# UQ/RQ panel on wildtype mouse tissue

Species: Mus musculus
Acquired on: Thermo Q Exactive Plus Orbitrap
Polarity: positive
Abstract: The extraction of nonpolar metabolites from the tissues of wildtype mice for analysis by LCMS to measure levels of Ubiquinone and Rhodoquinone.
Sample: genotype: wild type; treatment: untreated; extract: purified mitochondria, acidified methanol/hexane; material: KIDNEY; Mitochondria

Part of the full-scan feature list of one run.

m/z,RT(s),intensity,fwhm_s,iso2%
877.552,88,3.8e4,1,-
914.578,88,3.7e4,2,-
768.321,89,8.2e4,28,-
789.645,89,5.6e4,3,-
822.462,89,5.2e4,1,-
857.555,89,7.5e4,1,-
841.574,89,5.4e4,11,-
802.565,89,8.3e4,50,-
866.447,89,3.8e4,1,-
789.660,90,6.6e4,1,-
822.476,90,5.5e4,6,-
862.652,90,7.3e4,4,-
876.554,90,7.2e4,1,-
853.533,90,5.5e4,4,-
853.523,91,4.7e4,2,-
931.609,91,4.6e4,3,-
877.539,91,4.0e4,2,-
759.221,91,1.3e5,219,-
857.580,91,7.8e4,8,-
842.608,91,5.7e4,15,-
931.583,91,3.9e4,1,-
789.657,92,6.4e4,3,-
883.521,92,5.7e4,14,-
688.199,92,4.5e4,118,-
891.604,92,4.1e4,2,-
768.790,92,5.8e4,9,-
853.521,92,4.6e4,1,-
850.500,92,4.0e4,2,-
857.567,92,6.7e4,2,-
878.578,92,3.9e4,1,-
802.691,93,4.9e4,6,-
841.579,93,4.4e4,1,-
802.559,93,6.5e4,1,-
931.601,93,4.1e4,1,-
903.578,94,3.7e4,1,-
765.560,94,1.3e5,14,-
883.516,95,5.9e4,2,-
931.606,95,4.4e4,2,-
903.587,95,4.4e4,2,-
863.572,95,6.9e4,52,-
